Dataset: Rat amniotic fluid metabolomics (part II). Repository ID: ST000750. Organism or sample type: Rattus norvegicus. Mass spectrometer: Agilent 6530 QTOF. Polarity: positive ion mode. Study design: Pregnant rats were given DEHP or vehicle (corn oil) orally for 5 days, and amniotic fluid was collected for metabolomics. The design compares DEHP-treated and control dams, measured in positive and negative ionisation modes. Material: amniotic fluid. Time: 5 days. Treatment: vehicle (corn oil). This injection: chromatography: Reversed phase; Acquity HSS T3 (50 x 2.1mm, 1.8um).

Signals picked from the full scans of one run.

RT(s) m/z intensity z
1523 747.405 3.9e3 1
1523 701.413 2.8e3 1
1523 755.353 2.5e3 1
1523 380.705 1.8e3 2
1523 128.980 2.2e3 -
1524 158.997 2.4e3 -
1524 127.957 9.2e3 -
1525 167.067 4.6e3 -
1525 117.956 2.1e3 -
1526 537.395 8.1e3 1
1526 127.980 6.5e3 -
1526 305.014 2.2e3 -
1526 229.943 2.2e3 -
1526 178.952 1.9e3 -
1527 785.603 9.9e3 1
1527 714.587 3.0e3 -
1527 309.208 2.4e3 -
1527 852.569 2.0e3 1
1527 412.803 2.3e3 -
1528 409.767 2.2e3 -
1528 170.993 1.8e3 -
1529 272.947 4.0e3 -
1529 128.976 2.2e3 -
1529 290.934 2.0e3 -
1530 408.765 3.1e3 2
1530 182.968 3.9e3 -
1530 309.210 2.8e3 -
1530 157.084 2.1e3 -
1530 323.229 1.9e3 -
1530 685.203 1.8e3 -
1531 883.762 2.4e3 1
1531 663.493 9.3e3 1
1531 689.160 4.5e3 -
1531 690.159 3.3e3 -
1531 691.160 2.5e3 1
1531 304.951 2.2e3 -
1531 686.202 1.8e3 1
1532 663.497 8.8e3 1
1532 158.994 2.8e3 -
1532 684.205 2.8e3 -
1532 117.956 2.3e3 -
1532 856.744 7.8e3 1
1532 167.068 5.6e3 -
1533 185.110 5.2e3 -
1533 426.288 2.0e3 2
1533 295.196 2.5e3 -
1534 158.998 2.3e3 -
1534 797.627 1.8e3 -
1534 796.613 3.6e3 -
1534 818.610 3.0e3 -
1534 412.801 2.4e3 -
1534 577.485 2.3e3 1
1534 100.962 2.1e3 -
1534 286.932 1.9e3 -
1535 127.963 9.5e3 -
1535 417.785 3.2e3 2
1535 270.936 2.1e3 -
1535 392.765 5.2e3 -
1535 785.647 4.6e3 1
1535 746.575 3.9e3 1
1535 182.972 3.4e3 -
1536 412.303 4.3e3 2
1536 161.972 2.3e3 -
1536 883.759 1.8e3 -
1536 819.612 1.8e3 -
1536 807.628 2.8e3 -
1536 713.578 2.7e3 -
1537 191.021 2.1e3 -
1537 133.972 1.9e3 -
1537 878.585 2.6e3 1
1538 117.959 2.2e3 -
1538 127.956 8.8e3 -
1538 506.361 3.1e3 1
1538 872.569 2.2e3 1
1538 210.009 1.9e3 -
1538 838.633 1.9e3 1
1539 229.942 2.8e3 -
1539 535.415 2.4e3 -
1539 270.934 2.1e3 -
1540 860.613 2.4e3 -
1540 822.631 2.2e3 1
1540 868.561 2.1e3 -
1541 182.972 3.7e3 -
1541 844.620 2.2e3 1
1542 467.289 2.5e3 2
1543 144.975 3.7e3 -
1543 434.299 3.4e3 2
1543 666.578 2.4e3 -
1543 400.303 1.8e3 -
1543 725.550 2.8e3 1
1543 895.619 2.1e3 -
1544 577.482 3.5e3 1
1545 290.939 1.8e3 -
1546 304.949 2.2e3 -
1547 316.233 2.5e3 -
1547 158.998 2.5e3 -
1547 316.236 2.4e3 -
1547 318.949 2.1e3 -
1548 305.016 2.5e3 -
1548 205.988 1.9e3 -
